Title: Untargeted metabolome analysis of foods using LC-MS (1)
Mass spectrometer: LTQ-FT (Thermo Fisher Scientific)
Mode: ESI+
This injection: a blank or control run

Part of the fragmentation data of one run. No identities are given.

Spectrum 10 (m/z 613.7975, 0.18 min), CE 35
mass_to_charge = { 250.0094 };
rel = { 100 };

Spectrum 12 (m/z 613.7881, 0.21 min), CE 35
mass_to_charge = { 273.5771,548.0828 };
rel = { 100,47 };

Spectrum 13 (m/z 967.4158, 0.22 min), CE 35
mass_to_charge = { 798.4225 };
rel = { 100 };

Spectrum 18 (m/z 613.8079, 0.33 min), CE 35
mass_to_charge = { 525.7980 };
rel = { 100 };

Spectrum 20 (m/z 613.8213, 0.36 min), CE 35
mass_to_charge = { 321.3022 };
rel = { 100 };

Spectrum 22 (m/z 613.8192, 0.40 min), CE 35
mass_to_charge = { 380.4750 };
rel = { 100 };

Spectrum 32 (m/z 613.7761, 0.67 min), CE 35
mass_to_charge = { 562.3011,434.4473,198.8765 };
rel = { 100,16,16 };

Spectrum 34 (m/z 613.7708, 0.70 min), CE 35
mass_to_charge = { 366.3401,305.8601 };
rel = { 100,89 };

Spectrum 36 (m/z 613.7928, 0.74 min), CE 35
mass_to_charge = { 515.3251 };
rel = { 100 };

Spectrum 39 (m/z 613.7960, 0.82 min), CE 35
mass_to_charge = { 457.7147 };
rel = { 100 };

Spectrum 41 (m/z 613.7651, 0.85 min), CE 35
mass_to_charge = { 213.5823 };
rel = { 100 };

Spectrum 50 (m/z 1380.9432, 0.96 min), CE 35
mass_to_charge = { 1310.3757,1096.8949 };
rel = { 100,48 };

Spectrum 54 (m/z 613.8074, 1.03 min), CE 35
mass_to_charge = { 305.7520 };
rel = { 100 };

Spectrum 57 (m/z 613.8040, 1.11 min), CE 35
mass_to_charge = { 274.9359 };
rel = { 100 };

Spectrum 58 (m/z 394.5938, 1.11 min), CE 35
mass_to_charge = { 117.5509 };
rel = { 100 };

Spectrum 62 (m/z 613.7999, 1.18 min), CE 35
mass_to_charge = { 261.0414 };
rel = { 100 };

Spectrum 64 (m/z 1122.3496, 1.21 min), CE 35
mass_to_charge = { 416.2314,882.5590 };
rel = { 100,59 };

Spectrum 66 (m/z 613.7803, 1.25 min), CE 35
mass_to_charge = { 256.8230 };
rel = { 100 };

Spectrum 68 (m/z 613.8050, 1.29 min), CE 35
mass_to_charge = { 440.5319 };
rel = { 100 };

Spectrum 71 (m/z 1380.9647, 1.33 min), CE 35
mass_to_charge = { 919.5757 };
rel = { 100 };

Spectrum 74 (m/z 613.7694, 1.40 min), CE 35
mass_to_charge = { 301.7778 };
rel = { 100 };

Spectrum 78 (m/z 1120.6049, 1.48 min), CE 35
mass_to_charge = { 342.4971,924.5994 };
rel = { 100,64 };

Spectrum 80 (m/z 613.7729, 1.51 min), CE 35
mass_to_charge = { 462.7853,528.8577 };
rel = { 100,25 };

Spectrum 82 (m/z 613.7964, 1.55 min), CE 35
mass_to_charge = { 207.8066 };
rel = { 100 };

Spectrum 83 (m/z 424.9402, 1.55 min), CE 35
mass_to_charge = { 147.2382 };
rel = { 100 };

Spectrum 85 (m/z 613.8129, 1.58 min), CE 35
mass_to_charge = { 156.9695 };
rel = { 100 };

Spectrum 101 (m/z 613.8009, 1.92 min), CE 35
mass_to_charge = { 492.0206,605.6796 };
rel = { 100,17 };

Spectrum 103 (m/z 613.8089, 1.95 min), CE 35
mass_to_charge = { 160.1745 };
rel = { 100 };

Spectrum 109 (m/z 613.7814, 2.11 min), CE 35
mass_to_charge = { 313.1628 };
rel = { 100 };

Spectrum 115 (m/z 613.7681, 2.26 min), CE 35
mass_to_charge = { 182.1540 };
rel = { 100 };

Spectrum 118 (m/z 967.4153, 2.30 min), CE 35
mass_to_charge = { 277.1857,938.7107 };
rel = { 100,28 };

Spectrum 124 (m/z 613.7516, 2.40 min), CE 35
mass_to_charge = { 572.9152 };
rel = { 100 };

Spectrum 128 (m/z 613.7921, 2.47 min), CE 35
mass_to_charge = { 315.3290,551.2272,314.3911 };
rel = { 100,53,51 };

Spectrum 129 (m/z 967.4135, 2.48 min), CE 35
mass_to_charge = { 375.0209,381.0187 };
rel = { 100,63 };

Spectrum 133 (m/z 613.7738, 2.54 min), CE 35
mass_to_charge = { 380.1789 };
rel = { 100 };

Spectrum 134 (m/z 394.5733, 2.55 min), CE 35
mass_to_charge = { 258.6631 };
rel = { 100 };

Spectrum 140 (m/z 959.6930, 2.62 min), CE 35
mass_to_charge = { 550.9679 };
rel = { 100 };

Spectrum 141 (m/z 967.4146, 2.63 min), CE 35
mass_to_charge = { 698.5552 };
rel = { 100 };

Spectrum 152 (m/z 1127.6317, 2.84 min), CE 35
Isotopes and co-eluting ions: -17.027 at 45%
mass_to_charge = { 978.8232 };
rel = { 100 };

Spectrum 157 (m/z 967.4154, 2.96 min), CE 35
mass_to_charge = { 819.1232 };
rel = { 100 };

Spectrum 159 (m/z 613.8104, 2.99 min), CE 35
mass_to_charge = { 220.0629 };
rel = { 100 };

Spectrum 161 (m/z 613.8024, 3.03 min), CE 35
mass_to_charge = { 425.8665 };
rel = { 100 };

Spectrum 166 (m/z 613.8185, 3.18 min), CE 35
mass_to_charge = { 581.2992 };
rel = { 100 };

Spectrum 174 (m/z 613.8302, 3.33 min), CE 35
mass_to_charge = { 372.5803,299.5429 };
rel = { 100,73 };

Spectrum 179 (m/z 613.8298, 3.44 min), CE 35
mass_to_charge = { 363.7097 };
rel = { 100 };

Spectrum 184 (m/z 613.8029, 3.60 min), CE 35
mass_to_charge = { 193.0073 };
rel = { 100 };

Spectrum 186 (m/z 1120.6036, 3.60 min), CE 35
mass_to_charge = { 587.7495,863.5959 };
rel = { 100,17 };

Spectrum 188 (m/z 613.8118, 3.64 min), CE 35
mass_to_charge = { 388.1907 };
rel = { 100 };

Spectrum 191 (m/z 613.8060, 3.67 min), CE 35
mass_to_charge = { 230.7979 };
rel = { 100 };

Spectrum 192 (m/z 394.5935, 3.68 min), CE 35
mass_to_charge = { 306.4984 };
rel = { 100 };

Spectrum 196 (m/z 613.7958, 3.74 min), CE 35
mass_to_charge = { 361.1326,500.8207 };
rel = { 100,81 };

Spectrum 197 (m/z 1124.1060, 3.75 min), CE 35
mass_to_charge = { 517.1868 };
rel = { 100 };

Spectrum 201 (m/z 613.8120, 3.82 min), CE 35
mass_to_charge = { 160.8290,300.4495 };
rel = { 100,41 };

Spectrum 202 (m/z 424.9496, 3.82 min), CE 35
mass_to_charge = { 369.3067 };
rel = { 100 };

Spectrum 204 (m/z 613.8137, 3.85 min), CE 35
mass_to_charge = { 600.9280 };
rel = { 100 };

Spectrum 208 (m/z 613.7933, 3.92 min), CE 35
mass_to_charge = { 528.1944 };
rel = { 100 };

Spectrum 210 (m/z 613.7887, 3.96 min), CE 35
mass_to_charge = { 290.8282 };
rel = { 100 };

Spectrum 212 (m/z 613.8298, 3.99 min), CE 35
mass_to_charge = { 249.6988 };
rel = { 100 };

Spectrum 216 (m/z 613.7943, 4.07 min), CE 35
mass_to_charge = { 476.2304 };
rel = { 100 };

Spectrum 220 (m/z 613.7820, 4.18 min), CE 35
mass_to_charge = { 564.5893 };
rel = { 100 };

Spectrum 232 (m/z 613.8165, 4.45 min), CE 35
mass_to_charge = { 366.9335,495.8748 };
rel = { 100,28 };

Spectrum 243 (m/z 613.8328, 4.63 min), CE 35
mass_to_charge = { 216.7386 };
rel = { 100 };

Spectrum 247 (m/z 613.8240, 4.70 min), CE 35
mass_to_charge = { 427.8256 };
rel = { 100 };

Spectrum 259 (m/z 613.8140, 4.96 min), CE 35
mass_to_charge = { 420.1461 };
rel = { 100 };

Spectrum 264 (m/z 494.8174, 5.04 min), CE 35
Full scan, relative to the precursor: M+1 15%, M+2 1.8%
mass_to_charge = { 453.8295,471.4844 };
rel = { 100,6 };

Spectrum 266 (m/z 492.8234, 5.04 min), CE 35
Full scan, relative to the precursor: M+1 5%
mass_to_charge = { 451.9118,469.0526,363.9326 };
rel = { 100,8,5 };

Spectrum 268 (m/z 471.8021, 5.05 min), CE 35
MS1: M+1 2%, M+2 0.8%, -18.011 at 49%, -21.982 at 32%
mass_to_charge = { 430.8010,462.9170,446.6927,468.2696,427.7688,453.4498,447.8234,426.2411,423.8556,450.9351,435.0246,449.0045,382.1298,263.2001,331.0967,430.1873,417.8155,413.1885 };
rel = { 100,52,44,43,38,36,35,18,17,15,10,10,9,9,9,8,8,8 };

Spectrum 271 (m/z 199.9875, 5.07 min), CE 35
mass_to_charge = { 158.9420 };
rel = { 100 };

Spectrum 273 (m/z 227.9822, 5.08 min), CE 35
mass_to_charge = { 186.9493 };
rel = { 100 };

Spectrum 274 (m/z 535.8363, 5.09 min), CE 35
mass_to_charge = { 313.3362,424.0407,377.9299,371.0136,489.4966,490.5411,397.9323,238.0768,519.0284,221.9114 };
rel = { 100,66,38,36,27,22,17,15,14,11 };

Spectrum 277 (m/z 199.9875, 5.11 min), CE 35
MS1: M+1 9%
mass_to_charge = { 158.8459 };
rel = { 100 };

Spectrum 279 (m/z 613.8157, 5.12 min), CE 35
mass_to_charge = { 572.8184,381.4191,306.1661,313.3146,359.1938,455.1878,511.7054 };
rel = { 100,63,43,43,35,35,19 };

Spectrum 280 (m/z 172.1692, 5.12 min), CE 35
mass_to_charge = { 130.9019,154.0015 };
rel = { 100,16 };

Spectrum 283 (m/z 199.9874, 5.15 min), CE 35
mass_to_charge = { 158.8464 };
rel = { 100 };
